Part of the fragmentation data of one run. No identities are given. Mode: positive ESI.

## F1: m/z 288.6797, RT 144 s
110.0701  100% | 178.1337  71% | 223.1555  32% | 70.0639  20% | 251.1431  19% | 224.1582  18% | 116.0696  16% | 95.0606  13% | 86.0937  12% | 202.1012  10%

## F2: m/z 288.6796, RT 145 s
110.0706  100% | 223.1526  67% | 178.1320  58% | 251.1487  30% | 116.0688  17% | 224.1545  13% | 111.0714  13% | 70.0659  10% | 206.1272  8% | 86.0958  7%

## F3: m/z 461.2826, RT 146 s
263.1395  100% | 360.1894  47% | 169.1334  42% | 70.0630  33% | 197.1264  33% | 361.1933  25% | 178.1343  18% | 229.1568  15% | 264.1373  14% | 223.1512  9%

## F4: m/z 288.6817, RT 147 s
110.0711  100% | 178.1317  89% | 223.1539  68% | 251.1512  24% | 116.0691  18% | 111.0749  17% | 70.0644  15% | 95.0611  15% | 86.0976  11% | 179.1362  9%

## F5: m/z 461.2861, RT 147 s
360.1929  100% | 263.1387  98% | 169.1326  45% | 197.1270  36% | 264.1420  34% | 229.1515  15% | 361.1909  14% | 348.1861  12% | 126.0565  10% | 98.0582  10%

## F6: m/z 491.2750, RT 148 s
229.1552  100% | 136.0735  23% | 245.1235  20% | 263.1433  17% | 235.1465  17% | 211.1459  15% | 261.1238  14% | 183.1452  11% | 217.1293  10% | 137.0811  7%

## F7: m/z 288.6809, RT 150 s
110.0708  100% | 178.1348  63% | 223.1504  59% | 224.1539  23% | 111.0723  20% | 95.0546  19% | 116.0680  19% | 166.0607  18% | 251.1515  16% | 143.0939  13%

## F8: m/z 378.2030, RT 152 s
167.0803  100% | 157.0601  85% | 229.1528  85% | 212.1024  68% | 70.0628  62% | 203.0635  49% | 309.1447  45% | 184.1049  45% | 86.0945  43% | 175.0710  36%

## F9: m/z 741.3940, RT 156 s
230.1128  100% | 337.2235  61% | 484.2968  61% | 512.2870  60% | 365.2168  51% | 741.3957  44% | 513.2717  27% | 594.3237  25% | 183.1455  25% | 211.1387  22%

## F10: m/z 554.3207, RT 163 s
360.1872  100% | 263.1370  92% | 326.2048  74% | 229.1557  48% | 230.1585  35% | 552.2823  31% | 201.1227  26% | 439.1883  16% | 199.1461  15% | 98.0632  12%

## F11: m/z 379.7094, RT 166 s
217.1331  100% | 227.1028  57% | 199.1034  37% | 268.1653  29% | 245.1280  26% | 229.1174  24% | 171.1043  23% | 172.1112  18% | 246.1222  17% | 70.0629  16%

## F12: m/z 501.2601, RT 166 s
230.1125  100% | 337.2212  33% | 261.1198  30% | 213.0871  28% | 183.1484  27% | 233.1225  25% | 301.1899  20% | 252.1319  19% | 155.0814  18% | 217.1338  17%

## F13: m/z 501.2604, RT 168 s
230.1143  100% | 337.2206  52% | 183.1484  49% | 213.0850  47% | 155.0798  40% | 233.1296  34% | 217.1306  27% | 261.1244  25% | 252.1357  23% | 70.0629  18%

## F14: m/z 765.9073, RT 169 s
229.1553  100% | 127.0834  30% | 399.2043  16% | 594.3157  16% | 155.0817  13% | 530.2958  13% | 338.2289  12% | 86.0935  11% | 302.1496  11% | 749.9125  11%

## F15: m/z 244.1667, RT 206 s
244.1688  100% | 159.0659  44% | 185.0826  22% | 160.0706  21% | 172.0727  20% | 242.1582  10% | 120.0412  7% | 116.0523  5% | 200.1007  5% | 145.0602  5%

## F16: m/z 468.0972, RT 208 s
247.0466  100% | 244.1646  23% | 207.0553  13% | 173.1918  11% | 319.2539  9% | 184.1131  8% | 372.6620  8% | 385.7072  7% | 213.1005  6% | 244.0492  6%

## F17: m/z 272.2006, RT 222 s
272.1999  100% | 159.0674  37% | 184.0761  31% | 185.0807  26% | 270.1830  25% | 172.0744  17% | 160.0685  14% | 207.0555  11% | 173.0816  11% | 186.0818  9%

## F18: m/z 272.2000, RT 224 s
272.1998  100% | 270.1850  32% | 159.0674  30% | 185.0860  15% | 184.0744  11% | 172.0766  5% | 160.0797  4% | 198.0775  3% | 156.0874  3% | 174.0992  3%

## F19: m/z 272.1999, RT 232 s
272.1991  100% | 270.1870  42% | 172.0721  18% | 184.0772  18% | 185.0796  17% | 159.0647  14% | 186.0863  9% | 173.0861  7% | 168.0832  4% | 198.0913  4%

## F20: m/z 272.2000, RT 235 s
272.2010  100% | 270.1826  34% | 159.0670  30% | 184.0742  21% | 172.0767  20% | 185.0799  11% | 173.0810  9% | 160.0739  8% | 198.0885  8% | 186.0880  6%

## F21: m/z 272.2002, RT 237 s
272.1992  100% | 270.1866  33% | 159.0667  31% | 184.0738  26% | 172.0724  18% | 185.0803  16% | 160.0701  10% | 186.0894  8% | 158.0577  4% | 173.0802  4%

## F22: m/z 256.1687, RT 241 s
159.0646  100% | 172.0751  91% | 184.0766  70% | 256.1721  67% | 146.0523  39% | 186.0546  29% | 179.0539  25% | 185.0760  24% | 145.0526  15% | 188.0782  15%

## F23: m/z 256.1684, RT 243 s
159.0674  100% | 172.0728  63% | 256.1664  62% | 185.0808  42% | 184.0720  41% | 146.0581  29% | 186.0530  26% | 185.0052  17% | 99.0441  16% | 175.0631  15%

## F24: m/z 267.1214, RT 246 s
184.0739  100% | 159.0699  99% | 168.0774  45% | 172.0684  43% | 198.0882  42% | 185.0785  39% | 177.0382  18% | 155.0695  17% | 175.0676  17% | 210.0824  16%

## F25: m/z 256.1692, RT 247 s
159.0664  100% | 256.1674  56% | 172.0751  55% | 184.0744  38% | 198.0924  20% | 185.0799  19% | 160.0624  13% | 186.0580  13% | 146.0599  10% | 199.0952  7%

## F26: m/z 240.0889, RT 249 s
194.0831  100% | 226.0716  55% | 180.0654  53% | 195.0862  29% | 179.0586  22% | 193.0742  21% | 208.0607  20% | 167.0679  13% | 168.0823  13% | 197.0732  13%

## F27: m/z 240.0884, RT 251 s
194.0845  100% | 180.0635  30% | 195.0862  29% | 193.0727  23% | 226.0724  23% | 222.0732  15% | 196.0905  15% | 227.0753  14% | 212.0594  13% | 208.0643  13%

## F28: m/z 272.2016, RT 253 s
272.2011  100% | 159.0675  40% | 270.1848  36% | 184.0750  27% | 172.0744  21% | 185.0807  15% | 186.0878  8% | 160.0712  6% | 173.0801  5% | 168.0786  3%

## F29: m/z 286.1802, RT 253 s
286.1805  100% | 159.0691  60% | 198.0908  43% | 184.0736  39% | 284.2013  22% | 199.0937  20% | 175.0611  20% | 186.0549  19% | 185.0810  17% | 188.0707  17%

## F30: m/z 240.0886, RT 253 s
194.0825  100% | 180.0656  46% | 195.0850  31% | 193.0759  22% | 226.0729  18% | 208.0642  14% | 197.0734  10% | 207.0496  10% | 212.0601  7% | 181.0705  5%

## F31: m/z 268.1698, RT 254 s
184.0751  100% | 185.0825  69% | 159.0664  51% | 172.0743  22% | 186.0899  19% | 168.0788  18% | 198.0889  17% | 199.0990  9% | 173.0793  6% | 183.0685  5%

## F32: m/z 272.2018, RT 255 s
272.2015  100% | 270.1851  43% | 159.0678  36% | 184.0749  28% | 172.0753  19% | 185.0798  18% | 186.0878  8% | 160.0709  6% | 173.0788  5% | 168.0793  4%

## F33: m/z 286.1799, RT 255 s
286.1812  100% | 172.0729  93% | 159.0677  82% | 198.0871  56% | 284.1995  42% | 212.1085  35% | 184.0721  32% | 183.0637  30% | 186.0636  29% | 158.0558  25%

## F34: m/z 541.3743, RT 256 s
270.1855  100% | 272.2025  55% | 271.1873  14% | 273.2060  9% | 269.1563  5% | 274.2014  3%

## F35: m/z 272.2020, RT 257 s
272.2010  100% | 270.1857  41% | 159.0671  36% | 184.0747  22% | 172.0746  19% | 185.0810  15% | 160.0711  7% | 186.0876  7% | 168.0790  5% | 173.0792  4%

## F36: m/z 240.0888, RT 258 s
194.0818  100% | 180.0668  41% | 195.0861  37% | 193.0743  29% | 226.0747  17% | 208.0620  15% | 222.0759  11% | 179.0605  9% | 207.0516  6% | 181.0718  5%

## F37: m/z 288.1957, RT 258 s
288.1952  100% | 286.1787  45% | 159.0655  39% | 198.0903  26% | 184.0712  24% | 162.0555  21% | 172.0747  14% | 186.0835  14% | 160.0691  13% | 175.0604  10%

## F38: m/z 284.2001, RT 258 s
198.0908  100% | 184.0737  53% | 159.0686  51% | 284.2029  51% | 158.0588  40% | 185.0852  27% | 172.0732  26% | 162.0558  25% | 175.0589  24% | 186.0547  22%

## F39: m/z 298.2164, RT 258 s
298.2137  100% | 159.0708  26% | 172.0731  24% | 296.2006  22% | 173.0767  15% | 184.0697  10% | 160.0701  7% | 186.0989  7% | 185.0829  7% | 176.0640  6%

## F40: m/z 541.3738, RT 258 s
272.1994  100% | 270.1859  84% | 271.1861  19% | 273.2025  13% | 199.1281  3%

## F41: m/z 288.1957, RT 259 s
288.1966  100% | 286.1790  76% | 159.0668  73% | 198.0905  39% | 184.0737  33% | 186.0879  30% | 158.0590  26% | 162.0546  25% | 199.0929  21% | 183.0673  15%

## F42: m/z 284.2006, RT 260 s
198.0918  100% | 159.0645  72% | 184.0764  72% | 284.1990  38% | 172.0741  30% | 183.0643  29% | 199.0965  22% | 186.0570  18% | 185.0823  18% | 240.1379  17%

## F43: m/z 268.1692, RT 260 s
184.0755  100% | 185.0824  59% | 159.0659  31% | 186.0896  18% | 168.0792  16% | 172.0754  14% | 198.0904  11%

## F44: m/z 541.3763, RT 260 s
270.1848  100% | 272.1998  69% | 271.1892  19% | 273.2077  10% | 172.0695  5% | 185.0830  4%

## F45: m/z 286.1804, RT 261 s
286.1800  100% | 159.0669  76% | 198.0906  44% | 184.0742  40% | 158.0598  32% | 172.0731  28% | 162.0530  28% | 186.0856  26% | 183.0653  18% | 175.0608  14%

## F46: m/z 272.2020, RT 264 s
272.2013  100% | 159.0673  41% | 270.1852  38% | 184.0749  25% | 172.0751  19% | 185.0808  16% | 186.0886  8% | 160.0719  6% | 173.0806  5% | 168.0811  3%

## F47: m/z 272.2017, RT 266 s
272.2012  100% | 270.1848  35% | 159.0673  30% | 184.0750  23% | 185.0807  16% | 172.0747  16% | 160.0713  6% | 186.0873  5% | 173.0808  5% | 168.0795  3%

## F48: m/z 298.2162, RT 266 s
298.2149  100% | 172.0716  58% | 159.0678  36% | 296.1974  22% | 184.0718  21% | 160.0681  15% | 198.0953  7% | 186.0908  7% | 224.1057  7% | 210.0870  6%

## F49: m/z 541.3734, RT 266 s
270.1840  100% | 272.2000  84% | 271.1875  15% | 273.2036  10%

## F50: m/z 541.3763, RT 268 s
272.2010  100% | 270.1850  88% | 271.1884  14% | 273.2026  14%

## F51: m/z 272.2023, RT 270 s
272.2007  100% | 159.0668  27% | 270.1844  16% | 172.0750  13% | 184.0742  10% | 185.0809  6% | 160.0703  4% | 186.0891  3% | 173.0795  3% | 187.0918  1%

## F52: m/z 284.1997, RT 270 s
284.1993  100% | 159.0657  66% | 172.0730  38% | 184.0717  36% | 188.0740  33% | 185.0842  28% | 186.0632  25% | 146.0651  19% | 175.0602  18% | 158.0605  14%

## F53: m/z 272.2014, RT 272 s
272.2003  100% | 159.0671  40% | 270.1835  20% | 172.0741  19% | 184.0750  18% | 185.0805  14% | 186.0868  6% | 173.0805  5% | 160.0724  4% | 168.0789  3%

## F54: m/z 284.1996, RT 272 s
284.1983  100% | 159.0672  60% | 185.0832  43% | 175.0646  31% | 172.0773  28% | 184.0732  25% | 188.0654  24% | 186.0619  19% | 240.0673  18% | 146.0544  15%

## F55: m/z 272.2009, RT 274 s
272.1994  100% | 270.1834  39% | 159.0659  31% | 184.0731  21% | 172.0750  13% | 185.0805  11% | 173.0828  8% | 186.0901  7% | 175.0633  6% | 160.0750  5%

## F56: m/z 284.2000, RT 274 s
284.1997  100% | 186.0536  47% | 184.0744  45% | 159.0661  37% | 185.0854  27% | 172.0768  20% | 200.0739  16% | 175.0628  14% | 240.1391  8% | 192.0591  8%

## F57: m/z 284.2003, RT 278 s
284.1981  100% | 186.0568  76% | 184.0741  58% | 159.0665  49% | 175.0634  36% | 185.0807  32% | 172.0743  25% | 188.0711  22% | 147.0647  20% | 146.0630  17%

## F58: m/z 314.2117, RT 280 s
314.2109  100% | 159.0651  66% | 184.0728  65% | 296.3305  47% | 202.0867  28% | 196.0732  27% | 172.0747  26% | 210.0936  21% | 312.2185  21% | 160.0786  19%

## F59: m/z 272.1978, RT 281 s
159.0670  100% | 270.1855  74% | 184.0761  59% | 186.0851  36% | 185.0802  21% | 188.0686  18% | 189.0678  15% | 172.0798  15% | 168.0846  15% | 200.0839  13%

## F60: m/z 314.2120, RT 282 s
314.2090  100% | 159.0664  65% | 172.0766  57% | 158.0593  26% | 184.0732  24% | 160.0723  16% | 296.3276  16% | 176.0709  15% | 132.0479  14% | 162.0544  12%

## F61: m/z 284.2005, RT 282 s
284.1988  100% | 159.0658  44% | 184.0741  40% | 186.0569  30% | 175.0632  24% | 172.0748  23% | 185.0797  19% | 201.0748  7% | 188.0642  6% | 174.0511  5%

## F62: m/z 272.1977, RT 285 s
272.1969  100% | 270.1884  34% | 184.0769  33% | 159.0688  26% | 172.0730  17% | 146.0523  13% | 186.0819  12% | 185.0846  11% | 175.8865  10% | 176.0622  9%

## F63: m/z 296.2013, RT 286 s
296.2007  100% | 159.0661  87% | 172.0727  65% | 210.0906  41% | 184.0733  31% | 224.1074  27% | 160.0732  18% | 183.0712  17% | 196.0751  16% | 158.0586  14%

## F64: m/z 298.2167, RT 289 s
298.2168  100% | 172.0760  35% | 159.0660  31% | 184.0730  16% | 185.0819  11% | 296.2035  11% | 160.0750  7% | 210.0869  7% | 186.0875  6% | 173.0785  5%

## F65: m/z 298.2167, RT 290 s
298.2157  100% | 159.0664  41% | 184.0744  28% | 185.0814  17% | 172.0757  17% | 186.0874  8% | 296.1979  6% | 210.0929  6% | 173.0795  6% | 160.0729  5%

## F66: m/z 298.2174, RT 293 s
298.2157  100% | 184.0745  22% | 159.0649  19% | 172.0726  18% | 185.0816  16% | 296.1996  8% | 198.0924  6% | 210.0900  5% | 186.0889  4% | 173.0846  3%

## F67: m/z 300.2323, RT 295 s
300.2323  100% | 298.2178  55% | 184.0755  35% | 159.0666  31% | 172.0756  24% | 185.0809  18% | 186.0890  9% | 168.0788  6% | 198.0915  5% | 173.0807  4%

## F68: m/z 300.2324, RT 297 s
300.2339  100% | 298.2169  64% | 159.0669  31% | 184.0747  22% | 172.0760  16% | 185.0810  9% | 186.0877  5% | 160.0732  4% | 168.0789  4% | 173.0800  4%

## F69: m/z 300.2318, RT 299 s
300.2323  100% | 298.2166  64% | 159.0664  26% | 184.0755  22% | 185.0794  14% | 172.0753  11% | 186.0859  5% | 160.0720  4% | 168.0764  3% | 173.0818  3%

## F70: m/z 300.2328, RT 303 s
300.2327  100% | 298.2166  36% | 159.0679  21% | 172.0748  15% | 184.0747  14% | 185.0811  8% | 186.0875  5% | 173.0812  4% | 160.0703  3% | 168.0794  3%

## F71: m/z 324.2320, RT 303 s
324.2338  100% | 172.0742  28% | 198.0927  22% | 184.0756  19% | 173.0814  14% | 159.0679  13% | 199.0997  9% | 186.0907  7% | 160.0736  6% | 183.0969  5%

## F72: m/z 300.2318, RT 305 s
300.2311  100% | 298.2155  34% | 159.0670  25% | 184.0733  16% | 185.0799  14% | 172.0737  13% | 168.0795  4% | 173.0863  3% | 186.0756  3% | 198.0914  3%

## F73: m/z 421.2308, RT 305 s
321.1430  100% | 421.2263  72% | 146.9827  34% | 221.0543  29% | 203.0453  19% | 322.1491  18% | 293.1370  10% | 419.2778  10% | 223.0524  9% | 241.1734  9%

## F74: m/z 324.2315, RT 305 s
324.2330  100% | 172.0741  68% | 198.0918  46% | 184.0744  34% | 159.0665  27% | 160.0772  18% | 186.0879  13% | 173.0828  12% | 185.0826  12% | 183.0651  9%

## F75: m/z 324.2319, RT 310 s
324.2278  100% | 172.0755  77% | 198.0928  45% | 159.0667  40% | 184.0718  26% | 173.0810  19% | 185.0805  17% | 186.0880  11% | 160.0744  8% | 183.0684  7%

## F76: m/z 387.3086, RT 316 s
324.3258  100% | 325.3282  23% | 171.1350  11% | 286.1732  11% | 81.0713  11% | 163.1419  9% | 181.1591  7% | 272.1689  6% | 93.0666  6% | 267.2592  6%

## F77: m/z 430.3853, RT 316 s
311.2957  100% | 324.3291  26% | 312.2940  9% | 389.7753  8% | 325.3347  7% | 175.1441  5% | 428.3777  4% | 123.1202  4% | 313.2923  3%

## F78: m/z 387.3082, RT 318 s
324.3244  100% | 325.3296  18% | 153.1239  15% | 385.2894  8% | 163.1504  8% | 95.0822  7% | 271.1084  7% | 125.1017  6% | 290.1124  6% | 286.1954  6%

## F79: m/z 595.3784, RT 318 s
595.3783  100% | 287.1483  11% | 315.1800  8% | 509.2597  6% | 340.7917  6% | 261.1571  5% | 123.1134  4%

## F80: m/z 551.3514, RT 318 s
551.3525  100% | 379.1727  78% | 202.0816  10% | 425.2049  10% | 380.1759  9% | 201.0229  9% | 244.1322  8% | 353.3553  8% | 215.1299  7% | 251.1191  7%

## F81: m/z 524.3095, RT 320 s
357.1862  100% | 381.2618  90% | 211.1311  53% | 153.1237  16% | 169.0533  14% | 221.0274  12% | 229.1227  10% | 419.2187  9% | 409.1649  8% | 382.2566  8%

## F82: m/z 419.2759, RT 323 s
419.2777  100% | 341.2655  11% | 124.9373  11% | 333.1613  8% | 245.1240  8% | 404.3430  8% | 320.2234  6% | 293.1328  5%

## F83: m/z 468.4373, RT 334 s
368.3507  100% | 311.2921  46% | 468.4380  33% | 369.3453  31% | 328.3199  27% | 312.2968  13% | 102.0868  9% | 394.3598  8% | 412.3807  8% | 370.3643  7%

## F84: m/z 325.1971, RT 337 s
159.0642  100% | 184.0731  96% | 185.0742  81% | 198.0938  75% | 186.0874  54% | 172.0711  33% | 300.0205  32% | 170.0608  31% | 107.0864  28% | 171.0264  26%

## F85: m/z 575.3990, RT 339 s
379.1691  100% | 175.0345  32% | 215.0973  22% | 311.2985  22% | 313.2133  22% | 149.0261  21% | 233.1097  20% | 163.1420  19% | 213.1199  19% | 309.2320  18%

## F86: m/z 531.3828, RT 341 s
531.3842  100% | 199.1664  40% | 153.1254  40% | 135.1133  27% | 163.1450  23% | 181.1542  22% | 154.1266  18% | 95.0845  14% | 179.1442  13% | 172.1367  13%

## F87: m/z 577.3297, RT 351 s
379.1711  100% | 407.2036  47% | 233.1131  20% | 104.9926  13% | 138.0613  8% | 302.2109  8% | 267.1550  8% | 285.1713  8% | 303.1793  8% | 261.1462  8%

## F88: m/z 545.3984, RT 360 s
545.3957  100% | 511.3367  12% | 273.1683  7% | 186.0472  7% | 287.2088  7% | 543.4354  6% | 286.1834  6% | 290.2198  6% | 288.1927  5% | 233.0703  5%

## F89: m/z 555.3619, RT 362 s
299.1958  100% | 300.2016  26% | 315.1221  6% | 302.1107  5% | 553.3921  5% | 228.1433  4% | 314.0933  4% | 409.2927  4% | 537.3158  4% | 320.2347  3%

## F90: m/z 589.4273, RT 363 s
589.4225  100% | 519.2753  8% | 329.1935  7% | 207.1043  6% | 333.0328  6% | 353.2696  5% | 446.3991  5% | 241.1181  5% | 347.2095  5%

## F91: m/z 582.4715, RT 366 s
368.3481  100% | 311.2923  29% | 369.3600  12% | 102.0912  8% | 123.1139  8% | 582.4707  7% | 325.2002  7% | 239.1623  6% | 184.1564  5% | 394.3658  5%

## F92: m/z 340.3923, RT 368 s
340.3934  100% | 199.0566  9% | 312.2882  9% | 299.2146  8% | 247.1138  6%

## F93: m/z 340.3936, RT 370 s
340.3925  100% | 324.3658  18% | 110.1018  8% | 247.1539  7% | 296.2889  6%

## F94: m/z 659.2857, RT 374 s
659.2780  100% | 641.3577  11% | 397.1843  10% | 391.1225  8% | 497.2519  8% | 349.2561  8% | 364.1475  8% | 326.2170  7% | 267.1234  7% | 305.2544  7%

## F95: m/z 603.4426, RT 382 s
603.4477  100% | 325.2165  16% | 407.2046  15% | 408.1979  14% | 425.2039  11% | 280.9992  10% | 452.2375  9% | 543.3770  9% | 322.2345  8% | 369.2869  8%

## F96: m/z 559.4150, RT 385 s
301.2085  100% | 559.4123  34% | 519.2578  19% | 302.2123  12% | 303.2080  6% | 111.0804  6% | 520.2458  5% | 488.0546  4% | 107.0070  4% | 181.1670  4%

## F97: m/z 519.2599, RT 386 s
519.2615  100% | 516.3875  10% | 363.1587  6% | 251.1591  6% | 242.9735  4% | 221.1316  4% | 391.2871  3% | 480.3071  3% | 308.1127  3% | 515.3820  3%

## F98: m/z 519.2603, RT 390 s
519.2606  100% | 363.1771  13% | 307.1059  6% | 364.1740  6% | 308.1092  3% | 251.0436  3% | 252.0452  3% | 344.1645  3% | 517.3494  2% | 243.1312  2%

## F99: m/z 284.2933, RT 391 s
284.2950  100% | 188.0763  12% | 88.0746  8% | 144.1410  6% | 93.0727  5% | 183.0686  5% | 116.1077  5% | 175.0640  5% | 121.0986  5% | 149.1271  5%

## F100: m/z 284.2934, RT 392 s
284.2923  100% | 226.0941  29% | 186.0542  18% | 197.0916  13% | 183.0680  11% | 146.0601  9% | 109.1074  7% | 97.0998  7% | 175.0549  6% | 121.0561  6%

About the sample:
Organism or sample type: Pseudomonas aeruginosa
Mass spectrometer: microTOF LC
Study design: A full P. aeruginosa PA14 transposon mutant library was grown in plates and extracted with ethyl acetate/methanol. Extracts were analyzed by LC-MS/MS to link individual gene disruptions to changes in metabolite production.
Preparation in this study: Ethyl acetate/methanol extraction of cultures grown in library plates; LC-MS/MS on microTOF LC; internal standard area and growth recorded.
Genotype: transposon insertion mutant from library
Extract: ethyl acetate/methanol
Strain: PA14
Study: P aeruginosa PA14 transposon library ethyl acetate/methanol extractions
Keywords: proteomics
